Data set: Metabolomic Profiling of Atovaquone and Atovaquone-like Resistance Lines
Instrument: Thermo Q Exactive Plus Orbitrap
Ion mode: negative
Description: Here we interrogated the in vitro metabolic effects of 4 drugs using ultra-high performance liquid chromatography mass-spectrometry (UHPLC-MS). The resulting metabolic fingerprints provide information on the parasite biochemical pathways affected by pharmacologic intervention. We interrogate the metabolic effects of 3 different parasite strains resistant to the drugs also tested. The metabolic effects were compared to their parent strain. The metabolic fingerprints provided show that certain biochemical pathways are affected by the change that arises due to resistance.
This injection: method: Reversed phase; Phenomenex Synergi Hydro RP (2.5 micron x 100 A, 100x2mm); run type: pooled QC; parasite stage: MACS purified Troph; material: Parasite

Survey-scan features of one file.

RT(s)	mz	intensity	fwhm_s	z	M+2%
45	236.992	6.9e5	4	1	16
45	359.015	3.6e5	4	1	13
45	187.010	3.1e5	4	1	15
45	258.940	1.4e5	4	1	15
45	176.981	1.3e5	4	1	34
46	301.027	4.3e5	4	1	28
46	229.057	2.6e5	4	1	12
46	379.004	2.5e5	3	1	-
46	485.049	2.4e5	2	1	38
46	329.022	1.9e5	4	1	26
46	371.068	1.1e5	3	1	28
46	331.969	1.1e5	4	-	-
47	318.995	1.1e5	5	1	-
47	425.040	4.1e5	4	1	24
47	507.043	3.6e5	3	1	21
47	269.013	1.5e5	4	-	-
47	400.998	1.0e5	4	1	-
47	383.030	1.0e5	3	1	29
47	311.060	9.6e4	4	-	-
48	284.029	3.3e5	6	1	15
48	589.047	1.7e5	3	1	22
48	671.050	9.5e4	3	1	27
49	529.038	5.8e5	5	1	10
49	611.041	3.1e5	5	1	10
49	693.044	1.5e5	5	1	16
50	141.005	1.3e5	9	-	-
51	141.000	1.5e5	4	-	-
51	202.028	9.3e4	7	-	-
52	158.989	1.9e5	5	-	-
52	141.034	1.7e5	6	-	-
52	141.001	1.5e5	3	-	-
52	141.029	1.2e5	3	-	-
52	709.019	9.2e4	10	-	-
54	127.001	4.0e5	9	-	-
54	627.015	1.4e5	17	-	-
56	203.023	1.5e5	6	-	-
56	141.002	9.5e4	4	-	-
57	140.999	2.5e5	5	-	-
58	545.012	2.0e5	17	1	-
58	211.010	1.7e5	9	-	-
58	465.006	1.2e5	17	-	-
58	140.987	1.0e5	8	-	-
59	381.006	4.5e5	16	1	22
60	463.009	5.1e5	17	1	-
60	299.002	2.9e5	17	-	-
60	121.030	2.2e5	3	-	-
60	141.038	1.7e5	8	-	-
60	478.982	1.7e5	14	1	-
61	396.979	1.0e5	13	1	-
61	140.998	1.4e5	2	-	-
62	203.023	1.2e5	4	-	-
63	141.047	1.1e5	5	-	-
63	560.986	9.9e4	14	-	-
64	140.999	3.4e5	3	-	-
64	141.033	4.4e5	3	-	-
64	141.005	2.8e5	7	-	-
64	739.000	1.2e5	9	-	-
64	141.051	9.2e4	5	-	-
65	333.054	2.8e5	18	-	-
65	239.997	2.2e5	9	-	-
65	733.012	1.7e5	12	-	-
65	349.028	1.4e5	13	-	-
65	141.046	1.3e5	2	-	-
65	406.002	1.0e5	8	-	-
65	141.047	1.8e5	7	-	-
65	131.083	1.3e5	9	-	-
65	140.995	1.3e5	3	-	-
65	497.060	1.0e5	13	-	-
66	145.098	6.9e5	23	-	-
66	391.108	2.7e5	9	1	-
66	772.015	1.8e5	8	2	-
66	455.014	1.4e5	10	-	-
66	407.081	1.3e5	7	-	-
66	213.086	1.1e5	10	-	-
66	595.038	1.0e5	9	-	-
67	797.042	5.2e5	19	1	8
67	309.104	2.7e5	12	1	-
67	473.110	1.8e5	9	1	-
67	185.022	1.7e5	9	-	-
67	155.032	1.3e5	8	-	-
67	243.075	1.2e5	7	-	-
67	140.779	1.2e5	8	-	-
67	513.034	1.1e5	8	-	-
67	352.945	1.1e5	7	-	-
67	764.027	1.1e5	10	2	-
67	127.996	1.1e5	6	-	-
67	470.987	1.1e5	11	-	-
67	555.113	1.0e5	11	-	-
67	598.954	6.5e5	9	1	23
67	762.961	5.3e5	10	1	21
67	516.951	4.7e5	8	1	23
67	251.051	4.1e5	13	1	-
67	291.007	3.3e5	13	1	-
67	254.968	2.7e5	10	-	-
67	415.057	1.8e5	12	-	-
67	780.001	1.7e5	7	1	-
67	778.935	1.3e5	9	-	-
67	787.988	1.3e5	9	1	-
67	431.031	1.3e5	10	-	-
67	696.931	1.3e5	7	-	-
67	723.026	1.1e5	9	-	-
67	571.088	1.1e5	9	-	-
68	434.948	2.9e5	9	1	26
68	306.981	1.4e5	10	-	-
68	388.985	1.4e5	12	-	-
68	489.084	1.0e5	13	-	-
68	127.001	7.3e5	14	1	-
68	209.004	2.5e5	16	-	-
68	373.011	2.1e5	13	-	-
69	266.062	5.6e5	4	1	-
69	512.071	2.6e5	4	1	-
69	528.045	2.4e5	3	1	-
69	318.068	2.4e5	5	-	-
69	594.075	1.7e5	4	1	-
69	610.049	1.7e5	4	1	-
69	200.033	1.4e5	4	-	-
69	400.071	1.3e5	4	-	-
69	676.078	1.3e5	3	-	-
69	692.052	1.3e5	3	-	-
69	774.055	1.2e5	3	-	-
69	282.036	1.2e5	4	-	-
69	708.026	1.2e5	3	-	-
69	131.083	1.1e5	4	-	-
69	348.065	5.3e5	4	1	-
69	255.107	4.3e5	5	1	-
69	430.068	3.7e5	4	1	-
69	250.166	3.6e5	5	1	-
69	364.039	2.2e5	4	-	-
69	446.042	2.0e5	4	-	-
69	337.111	1.8e5	5	-	-
69	419.114	1.1e5	5	-	-
69	356.104	1.0e5	4	-	-
69	307.151	9.1e4	9	-	-
70	336.187	1.7e5	3	-	-
71	217.003	1.9e5	5	-	-
71	260.125	1.1e5	5	-	-
71	193.065	2.4e5	6	-	-
71	146.065	1.7e5	2	-	-
71	459.059	1.2e5	3	-	-
71	402.037	1.2e5	2	-	-
72	295.052	4.8e5	3	1	-
72	268.041	3.5e5	3	-	-
72	391.071	3.4e5	3	-	-
72	350.045	2.4e5	3	-	-
72	238.031	2.3e5	3	-	-
72	377.056	2.2e5	3	-	-
72	581.078	2.0e5	2	-	-
72	368.229	2.0e5	3	-	-
72	320.034	1.9e5	3	-	-
72	473.074	1.8e5	2	-	-
72	647.107	1.6e5	2	-	-
72	407.045	1.5e5	2	-	-
72	432.047	1.3e5	3	-	-
72	257.075	1.2e5	4	-	-
72	663.081	1.1e5	2	-	-
72	745.084	9.1e4	2	-	-
72	483.100	7.4e5	2	1	-
72	417.072	4.1e5	3	1	-
72	565.104	3.2e5	3	-	-
72	499.074	3.0e5	2	-	-
72	185.093	2.9e5	2	-	-
72	252.046	1.6e5	2	-	-
72	334.050	1.3e5	2	-	-
72	202.012	1.2e5	3	-	-
72	446.119	1.1e5	2	-	-
72	282.057	1.0e5	2	-	-
72	415.183	9.4e4	5	-	-
72	89.024	9.3e4	3	-	-
73	200.054	7.2e5	3	-	-
73	323.096	5.7e5	2	-	-
73	272.086	4.6e5	2	-	-
73	321.080	3.7e5	3	-	-
73	116.928	3.6e5	5	-	-
73	114.020	3.1e5	4	-	-
73	299.097	3.0e5	2	-	-
73	313.113	2.7e5	3	-	-
73	487.145	2.2e5	3	-	-
73	243.038	2.0e5	3	-	-
73	212.054	1.7e5	2	-	-
73	661.179	1.6e5	2	-	-
73	258.070	1.6e5	2	-	-
73	242.076	1.5e5	3	-	-
73	217.119	1.3e5	4	-	-
73	569.149	1.2e5	2	-	-
73	473.130	1.1e5	2	-	-
73	256.091	1.1e5	2	-	-
73	203.104	1.0e5	4	-	-
74	311.110	6.7e5	3	-	-
74	175.072	6.2e5	5	1	-
74	256.104	6.1e5	2	-	-
74	127.051	5.9e5	5	-	-
74	378.132	5.2e5	3	-	-
74	268.104	4.6e5	2	-	-
74	757.253	4.4e5	3	1	-
74	579.175	4.3e5	2	1	-
74	214.049	3.8e5	5	-	-
74	348.121	3.6e5	2	-	-
74	119.035	3.5e5	2	-	-
74	334.105	3.4e5	3	-	-
74	128.035	3.3e5	5	-	-
74	312.130	3.3e5	6	-	-
74	205.083	2.5e5	5	-	-
74	254.088	2.4e5	3	-	-
74	665.223	2.3e5	2	-	-
74	291.131	1.9e5	3	-	-
74	228.099	1.9e5	5	-	-
74	95.025	1.4e5	5	-	-
74	421.116	1.3e5	3	-	-
74	595.149	1.1e5	2	-	-
74	161.057	1.1e5	5	-	-
74	277.115	1.1e5	3	-	-
74	390.132	1.0e5	4	-	-
74	501.173	1.0e5	3	-	-
74	185.093	5.2e5	4	-	-
74	141.092	1.7e5	5	-	-
74	357.151	1.6e5	3	-	-
74	773.226	1.2e5	2	-	-
74	392.161	1.2e5	3	-	-
74	413.171	1.2e5	3	-	-
74	333.079	1.0e5	6	-	-
75	494.194	4.7e5	6	1	-
75	367.172	2.4e5	4	-	-
75	397.182	1.7e5	7	-	-
75	146.059	1.5e5	5	-	-
75	751.245	9.8e4	5	-	-
75	402.165	9.6e4	4	-	-
75	215.104	6.5e5	5	1	-
75	101.024	3.1e5	4	-	-
75	310.114	1.4e5	4	-	-
75	732.293	1.2e5	5	-	-
75	307.115	1.1e5	7	-	-
76	161.045	6.6e5	5	-	-
76	89.024	5.9e5	10	-	-
76	119.035	5.4e5	4	-	-
76	113.024	5.2e5	5	-	-
76	180.059	4.4e5	10	-	-
76	452.147	1.5e5	4	-	-
76	368.150	1.5e5	6	-	-
76	240.084	1.3e5	10	-	-
76	93.971	1.1e5	5	-	-
76	507.186	1.5e5	6	-	-
77	657.269	3.5e5	5	1	-
77	363.151	2.2e5	7	-	-
78	143.035	3.4e5	6	-	-
78	237.155	2.5e5	3	-	-
78	237.165	1.6e5	4	-	-
78	423.171	1.5e5	6	-	-
78	237.047	1.1e5	13	3	-
78	164.039	1.1e5	12	-	-
78	101.024	2.7e5	3	-	-
78	361.135	1.8e5	7	-	-
78	236.573	1.5e5	7	-	-
78	131.035	1.5e5	13	-	-
78	237.143	1.1e5	7	-	-
79	217.048	3.4e5	6	-	-
79	237.027	2.1e5	5	-	-
79	237.017	1.4e5	7	-	-
79	237.168	1.1e5	7	-	-
79	337.017	1.9e5	9	-	-
79	237.059	1.7e5	6	-	-
80	237.135	1.7e5	5	-	-
80	181.046	1.1e5	7	-	-
80	301.117	9.5e4	9	-	-
80	183.078	9.2e4	10	-	-
81	602.236	6.1e5	6	1	5
82	422.143	4.9e5	7	1	-
82	600.221	2.4e5	6	1	-
82	799.275	1.5e5	6	-	-
82	785.303	9.5e4	6	-	-
82	328.128	2.7e5	9	-	-
82	286.081	1.7e5	9	-	-
82	364.138	1.6e5	6	-	-
83	294.119	2.2e5	9	-	-
83	450.168	1.2e5	7	-	-
83	519.130	1.0e5	5	-	-
83	603.223	4.2e5	7	1	-
83	141.015	3.6e5	5	-	-
83	503.141	9.5e4	8	1	-
84	297.122	5.5e5	6	1	-
84	387.144	4.1e5	6	-	-
84	149.045	1.9e5	16	-	-
84	505.157	1.8e5	6	1	-
85	217.048	5.4e5	8	-	-
85	228.064	3.5e5	10	-	-
85	170.022	3.2e5	11	-	-
85	464.097	2.7e5	7	1	-
85	237.129	2.3e5	8	-	-
85	104.035	2.1e5	8	-	-
85	502.160	2.0e5	11	-	-
85	142.016	1.8e5	8	-	-
85	270.111	1.7e5	12	1	-
85	219.045	1.7e5	8	-	-
85	154.027	1.7e5	11	-	-
85	122.985	1.7e5	8	-	-
85	203.104	1.5e5	4	-	-
85	243.076	1.1e5	8	-	-
85	458.181	9.7e4	6	-	-
86	371.137	2.9e5	8	-	-
86	744.243	1.5e5	6	1	-
86	608.212	1.3e5	7	-	-
86	296.135	7.2e5	7	1	-
86	131.046	4.8e5	11	-	-
86	400.092	3.4e5	13	-	-
86	506.143	3.2e5	6	-	-
86	244.130	1.9e5	6	-	-
86	583.158	1.0e5	9	1	-
86	353.088	9.5e4	9	-	-
86	280.108	9.2e4	4	-	-
87	373.165	6.7e5	7	1	5
87	191.073	3.1e5	5	-	-
87	281.105	3.1e5	4	1	-
87	146.065	1.7e5	7	-	-
87	196.059	1.7e5	9	-	-
87	399.198	1.2e5	5	1	-
87	369.188	1.2e5	5	-	-
88	250.129	2.5e5	4	1	-
88	278.124	2.2e5	6	-	-
88	154.062	1.7e5	9	-	-
89	303.013	1.2e5	8	-	-
89	276.085	1.1e5	7	-	-
89	507.148	1.0e5	8	-	-
89	405.081	2.1e5	9	1	-
90	187.109	5.9e5	5	1	-
90	324.083	5.7e5	11	1	-
90	598.249	1.1e5	6	1	-
90	237.989	1.0e5	10	-	-
90	653.282	1.0e5	9	1	-
90	401.097	1.4e5	9	-	-
90	165.077	1.1e5	6	-	-
90	304.018	1.0e5	7	-	-
91	309.130	1.1e5	7	-	-
91	171.043	9.2e4	6	-	-
92	304.080	2.3e5	6	1	-
92	316.151	1.5e5	5	1	-
92	209.067	4.6e5	7	1	-
92	199.038	1.8e5	7	-	-
92	497.186	1.3e5	7	-	-
92	251.113	9.1e4	5	-	-
93	526.172	1.4e5	5	1	-
93	283.105	2.2e5	6	1	-
94	279.073	4.6e5	5	-	-
94	214.049	3.8e5	7	1	8
94	229.083	1.5e5	7	-	-
94	276.109	1.5e5	5	-	-
94	279.156	1.0e5	5	-	-
95	289.025	1.1e5	6	-	-
95	376.152	5.3e5	6	1	5
95	381.141	1.8e5	7	1	-
95	271.107	1.7e5	5	1	-
95	208.119	1.3e5	7	-	-
96	280.078	4.3e5	7	1	-
96	212.060	3.6e5	6	-	-
96	337.136	2.5e5	5	1	-
96	402.199	2.2e5	6	1	-
96	274.061	1.9e5	7	1	-
96	193.072	1.9e5	8	-	-
96	184.059	1.5e5	8	-	-
96	302.147	1.0e5	5	-	-
97	333.049	1.0e5	10	-	-
98	271.022	5.4e5	10	-	-
98	282.156	2.7e5	5	1	-
98	393.071	2.0e5	10	1	-
98	192.088	1.5e5	120	-	-
99	292.140	1.2e5	5	-	-
99	162.077	4.8e5	116	-	-
99	267.133	4.7e5	4	1	-
100	311.138	5.3e5	5	1	-
100	310.151	3.0e5	10	1	-
100	226.049	2.7e5	7	1	9
100	224.060	2.6e5	6	-	-
100	388.152	2.4e5	6	1	-
100	286.061	1.9e5	7	-	-
100	291.073	1.6e5	6	-	-
100	308.135	1.5e5	5	1	-
100	160.061	1.2e5	5	-	-
100	220.119	1.2e5	6	-	-
101	279.132	5.3e5	5	1	-
101	292.078	3.5e5	8	1	-
101	361.136	1.0e5	5	1	-
102	374.081	9.1e4	8	-	-
102	294.156	2.8e5	7	1	-
103	222.098	1.5e5	71	-	-
105	211.082	1.1e5	7	-	-
105	213.124	3.3e5	9	1	-
106	238.994	1.5e5	14	-	-
107	247.049	3.1e5	21	1	-
107	96.970	2.9e5	32	-	-
107	127.001	2.6e5	39	-	-
107	255.096	1.4e5	7	1	-
108	387.026	9.6e4	12	1	-
109	169.048	3.2e5	20	1	-
109	143.021	1.3e5	53	-	-
110	305.023	3.6e5	37	-	-
112	177.077	1.4e5	6	-	-
115	149.047	5.7e5	7	1	6
115	319.077	4.0e5	5	1	7
115	312.050	3.4e5	7	1	6
115	246.021	2.0e5	7	1	-
115	331.110	1.6e5	6	1	-
115	320.997	1.2e5	24	-	-
